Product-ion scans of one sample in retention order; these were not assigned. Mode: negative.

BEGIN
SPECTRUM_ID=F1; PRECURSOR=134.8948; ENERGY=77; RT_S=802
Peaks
1. 134.895(100)
2. 99.926(12)
3. 63.988(2)
4. 57.929(1)
END

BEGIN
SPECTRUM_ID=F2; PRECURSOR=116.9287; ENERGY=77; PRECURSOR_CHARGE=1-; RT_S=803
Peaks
1. 116.929(100)
2. 99.926(34)
3. 73.030(18)
4. 47.013(2)
END

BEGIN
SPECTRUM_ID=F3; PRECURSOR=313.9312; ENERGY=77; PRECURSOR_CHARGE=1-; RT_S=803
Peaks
1. 61.989(100)
2. 127.777(25)
3. 125.181(25)
4. 224.440(24)
5. 306.653(23)
6. 96.216(22)
END

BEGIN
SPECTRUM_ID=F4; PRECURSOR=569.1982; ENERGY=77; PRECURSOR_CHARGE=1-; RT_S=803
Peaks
1. 569.195(100)
2. 436.162(26)
3. 216.100(25)
4. 452.151(23)
5. 298.695(20)
6. 219.788(19)
END

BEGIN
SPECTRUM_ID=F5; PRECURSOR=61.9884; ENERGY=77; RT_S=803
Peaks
1. 61.989(100)
2. 45.994(7)
END

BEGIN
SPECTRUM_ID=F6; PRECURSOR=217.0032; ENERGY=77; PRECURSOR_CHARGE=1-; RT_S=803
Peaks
1. 59.014(100)
2. 174.993(31)
3. 217.004(7)
4. 62.999(7)
END

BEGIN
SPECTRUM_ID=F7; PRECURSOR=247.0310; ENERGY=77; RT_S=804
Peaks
1. 124.020(100)
2. 77.011(92)
3. 112.953(16)
4. 64.953(16)
5. 230.191(15)
END

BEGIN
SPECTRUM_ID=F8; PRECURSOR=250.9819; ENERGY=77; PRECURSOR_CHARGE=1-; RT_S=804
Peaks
1. 121.916(100)
2. 77.486(95)
3. 131.252(93)
4. 64.829(88)
END

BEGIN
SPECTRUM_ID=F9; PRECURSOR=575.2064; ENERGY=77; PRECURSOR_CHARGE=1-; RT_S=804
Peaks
1. 575.209(100)
2. 375.128(38)
3. 264.098(22)
4. 394.716(21)
5. 352.103(21)
6. 160.106(20)
7. 97.104(18)
END

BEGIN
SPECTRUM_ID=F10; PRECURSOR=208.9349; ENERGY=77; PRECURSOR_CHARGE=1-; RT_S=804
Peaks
1. 73.601(100)
2. 76.515(98)
3. 69.749(93)
4. 125.315(92)
5. 150.452(91)
6. 148.610(90)
7. 47.305(83)
END

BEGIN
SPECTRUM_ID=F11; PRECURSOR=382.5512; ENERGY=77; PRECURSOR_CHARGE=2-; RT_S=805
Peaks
1. 134.048(100)
2. 144.428(43)
3. 97.245(38)
END

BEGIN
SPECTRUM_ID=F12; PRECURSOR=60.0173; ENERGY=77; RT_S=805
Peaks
1. 60.017(100)
2. 59.014(1)
END

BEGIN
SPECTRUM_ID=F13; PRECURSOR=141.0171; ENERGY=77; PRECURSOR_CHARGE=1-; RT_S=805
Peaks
1. 59.014(100)
END

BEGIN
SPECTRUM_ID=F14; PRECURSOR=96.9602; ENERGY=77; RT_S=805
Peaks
1. 96.960(100)
2. 78.959(91)
3. 79.957(28)
4. 62.912(3)
END

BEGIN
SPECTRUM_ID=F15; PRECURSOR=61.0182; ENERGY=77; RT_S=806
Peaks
1. 61.018(100)
END

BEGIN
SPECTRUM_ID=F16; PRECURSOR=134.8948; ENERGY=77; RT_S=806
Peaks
1. 134.895(100)
2. 99.926(14)
3. 42.511(1)
4. 48.100(1)
END

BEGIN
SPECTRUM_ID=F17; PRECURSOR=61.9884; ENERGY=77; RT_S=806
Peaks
1. 61.988(100)
2. 45.994(6)
END

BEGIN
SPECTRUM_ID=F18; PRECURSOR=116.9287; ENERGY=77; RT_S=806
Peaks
1. 116.929(100)
2. 99.926(31)
3. 73.030(15)
4. 63.093(2)
5. 106.961(2)
END

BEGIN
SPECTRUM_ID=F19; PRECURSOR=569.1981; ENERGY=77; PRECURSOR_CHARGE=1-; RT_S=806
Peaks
1. 569.193(100)
2. 436.161(60)
3. 349.775(46)
4. 344.345(42)
5. 234.856(41)
6. 160.878(40)
7. 354.434(39)
END

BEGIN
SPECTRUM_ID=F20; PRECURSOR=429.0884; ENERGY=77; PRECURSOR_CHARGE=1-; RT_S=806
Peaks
1. 128.036(100)
2. 280.907(53)
3. 73.914(50)
4. 122.068(48)
END

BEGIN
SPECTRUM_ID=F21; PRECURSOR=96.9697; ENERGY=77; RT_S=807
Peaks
1. 78.959(100)
2. 79.958(80)
END

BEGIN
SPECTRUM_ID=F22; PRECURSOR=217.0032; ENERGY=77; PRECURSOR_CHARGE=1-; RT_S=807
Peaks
1. 59.014(100)
2. 174.993(39)
3. 96.960(33)
4. 79.958(10)
5. 217.002(9)
END

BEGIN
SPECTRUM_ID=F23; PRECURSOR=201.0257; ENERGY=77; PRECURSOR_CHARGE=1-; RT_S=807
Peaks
1. 59.014(100)
2. 157.036(9)
3. 78.959(5)
4. 73.934(4)
END

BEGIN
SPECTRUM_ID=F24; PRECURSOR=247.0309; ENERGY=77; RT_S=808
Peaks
1. 124.020(100)
2. 77.011(63)
3. 64.953(31)
4. 155.094(24)
5. 87.029(23)
END

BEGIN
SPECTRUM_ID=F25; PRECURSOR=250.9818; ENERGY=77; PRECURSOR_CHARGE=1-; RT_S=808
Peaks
1. 188.985(100)
2. 145.875(90)
3. 64.580(83)
4. 77.564(81)
5. 60.753(74)
6. 76.908(71)
END

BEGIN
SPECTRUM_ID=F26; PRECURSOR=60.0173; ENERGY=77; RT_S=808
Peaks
1. 60.017(100)
END

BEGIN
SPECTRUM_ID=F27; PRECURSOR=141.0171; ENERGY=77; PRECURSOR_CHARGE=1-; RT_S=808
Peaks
1. 59.014(100)
END

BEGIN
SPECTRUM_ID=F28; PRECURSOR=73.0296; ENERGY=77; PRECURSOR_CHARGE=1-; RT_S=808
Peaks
1. 73.030(100)
2. 47.668(5)
END

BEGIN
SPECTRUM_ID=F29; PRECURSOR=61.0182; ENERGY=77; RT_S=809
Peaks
1. 61.018(100)
END

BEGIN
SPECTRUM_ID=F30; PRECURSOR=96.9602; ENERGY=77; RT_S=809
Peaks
1. 96.960(100)
2. 79.958(20)
3. 78.959(8)
END

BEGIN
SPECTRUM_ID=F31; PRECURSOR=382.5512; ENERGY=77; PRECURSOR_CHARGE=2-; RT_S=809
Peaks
1. 134.047(100)
2. 339.079(82)
3. 343.046(79)
4. 300.001(79)
5. 399.676(78)
6. 85.196(74)
7. 83.864(73)
8. 226.640(71)
9. 81.214(71)
END

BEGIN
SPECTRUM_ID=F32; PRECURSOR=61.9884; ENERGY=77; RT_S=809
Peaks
1. 61.988(100)
2. 45.994(7)
END

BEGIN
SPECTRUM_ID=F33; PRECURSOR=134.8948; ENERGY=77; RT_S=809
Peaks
1. 134.895(100)
2. 99.926(11)
3. 84.057(1)
4. 45.986(1)
5. 55.066(1)
6. 62.065(1)
7. 56.049(1)
END

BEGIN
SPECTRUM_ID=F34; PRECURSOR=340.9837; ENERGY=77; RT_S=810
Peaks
1. 82.668(100)
2. 228.880(97)
3. 185.343(95)
4. 58.455(94)
5. 52.033(93)
6. 64.307(83)
END

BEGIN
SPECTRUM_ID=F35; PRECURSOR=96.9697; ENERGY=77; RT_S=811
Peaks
1. 79.958(100)
2. 78.959(61)
END

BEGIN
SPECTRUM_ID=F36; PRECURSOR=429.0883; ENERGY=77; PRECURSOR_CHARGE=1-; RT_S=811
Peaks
1. 128.036(100)
2. 85.953(62)
3. 143.047(59)
4. 175.809(44)
END

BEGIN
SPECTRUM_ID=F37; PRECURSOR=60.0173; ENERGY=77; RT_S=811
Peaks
1. 60.017(100)
END

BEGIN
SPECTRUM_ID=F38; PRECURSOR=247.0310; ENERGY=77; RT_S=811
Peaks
1. 124.020(100)
2. 77.011(98)
3. 64.953(53)
4. 145.179(36)
END

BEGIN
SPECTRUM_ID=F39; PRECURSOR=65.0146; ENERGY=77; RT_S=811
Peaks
1. 65.015(100)
2. 40.867(5)
END

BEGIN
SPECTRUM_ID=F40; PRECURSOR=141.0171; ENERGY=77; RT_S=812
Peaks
1. 59.014(100)
END

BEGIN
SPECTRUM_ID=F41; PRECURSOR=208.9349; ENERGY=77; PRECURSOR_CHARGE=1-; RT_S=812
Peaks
1. 81.942(100)
2. 56.380(95)
3. 175.540(94)
4. 59.830(92)
5. 75.853(87)
6. 90.637(86)
END

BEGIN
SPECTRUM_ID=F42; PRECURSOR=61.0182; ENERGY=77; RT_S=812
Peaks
1. 61.018(100)
END

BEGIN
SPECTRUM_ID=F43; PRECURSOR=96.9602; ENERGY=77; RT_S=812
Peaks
1. 96.960(100)
2. 78.959(27)
3. 79.958(24)
4. 40.053(1)
END

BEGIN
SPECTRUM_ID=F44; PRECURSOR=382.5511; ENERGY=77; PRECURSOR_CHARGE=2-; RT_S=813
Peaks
1. 134.048(100)
2. 295.417(64)
3. 127.779(57)
4. 321.615(57)
5. 149.066(56)
6. 99.316(54)
END

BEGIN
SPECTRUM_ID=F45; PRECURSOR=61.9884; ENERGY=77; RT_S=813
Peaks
1. 61.988(100)
2. 45.994(6)
END

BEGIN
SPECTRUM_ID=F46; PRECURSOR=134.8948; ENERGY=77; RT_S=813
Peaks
1. 134.895(100)
2. 99.926(10)
3. 117.008(1)
END

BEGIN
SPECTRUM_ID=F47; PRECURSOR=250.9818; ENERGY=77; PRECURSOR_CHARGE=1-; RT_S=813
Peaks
1. 162.636(100)
2. 74.290(84)
3. 103.678(83)
4. 182.529(83)
5. 180.320(82)
6. 196.997(81)
END

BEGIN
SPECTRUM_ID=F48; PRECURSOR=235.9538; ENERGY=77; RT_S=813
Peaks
1. 59.014(100)
2. 61.989(48)
3. 102.473(40)
4. 80.017(30)
END

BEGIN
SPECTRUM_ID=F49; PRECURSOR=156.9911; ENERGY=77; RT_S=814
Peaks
1. 59.014(100)
2. 95.122(10)
3. 46.944(8)
END

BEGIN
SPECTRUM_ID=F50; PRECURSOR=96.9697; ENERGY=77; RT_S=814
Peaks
1. 78.959(100)
2. 79.958(54)
3. 96.970(33)
END

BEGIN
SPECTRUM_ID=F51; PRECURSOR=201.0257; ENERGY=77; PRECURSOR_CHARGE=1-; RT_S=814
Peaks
1. 59.014(100)
2. 157.036(7)
3. 201.027(5)
4. 95.912(4)
END

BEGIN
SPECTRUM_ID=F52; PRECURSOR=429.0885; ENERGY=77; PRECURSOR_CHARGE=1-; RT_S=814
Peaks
1. 128.036(100)
2. 143.046(68)
3. 175.019(41)
4. 254.077(34)
5. 134.909(31)
END

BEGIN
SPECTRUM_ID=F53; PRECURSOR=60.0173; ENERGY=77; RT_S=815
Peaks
1. 60.017(100)
END

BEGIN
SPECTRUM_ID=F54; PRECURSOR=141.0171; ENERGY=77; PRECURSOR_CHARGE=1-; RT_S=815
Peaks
1. 59.014(100)
END

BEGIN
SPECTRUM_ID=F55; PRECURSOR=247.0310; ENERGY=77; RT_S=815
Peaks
1. 124.020(100)
2. 77.011(89)
3. 93.905(45)
4. 172.224(40)
5. 64.953(38)
6. 102.946(36)
END

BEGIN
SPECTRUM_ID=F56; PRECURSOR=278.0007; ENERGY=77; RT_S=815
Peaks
1. 61.989(100)
2. 97.197(62)
3. 201.792(61)
4. 103.439(60)
5. 65.701(55)
END

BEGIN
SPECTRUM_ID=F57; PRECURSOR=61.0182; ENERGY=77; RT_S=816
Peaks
1. 61.018(100)
END

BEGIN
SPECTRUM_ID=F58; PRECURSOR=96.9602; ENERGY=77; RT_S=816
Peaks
1. 96.960(100)
2. 78.959(49)
3. 79.958(21)
END

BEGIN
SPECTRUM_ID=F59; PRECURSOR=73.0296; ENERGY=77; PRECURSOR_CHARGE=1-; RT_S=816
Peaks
1. 73.030(100)
2. 58.103(6)
END

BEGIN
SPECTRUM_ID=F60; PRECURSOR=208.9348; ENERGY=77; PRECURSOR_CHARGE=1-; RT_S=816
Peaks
1. 200.083(100)
2. 51.624(97)
3. 58.820(85)
END

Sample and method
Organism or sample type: Escherichia coli
MS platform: Thermo Orbitrap Exploris 240
Preparation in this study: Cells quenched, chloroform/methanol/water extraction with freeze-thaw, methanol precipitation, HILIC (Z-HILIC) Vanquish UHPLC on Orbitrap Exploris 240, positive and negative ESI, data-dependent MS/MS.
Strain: clinical isolate
Dose: 4x MIC
Time: 2 h
Material: bacterial cell pellet
Dataset: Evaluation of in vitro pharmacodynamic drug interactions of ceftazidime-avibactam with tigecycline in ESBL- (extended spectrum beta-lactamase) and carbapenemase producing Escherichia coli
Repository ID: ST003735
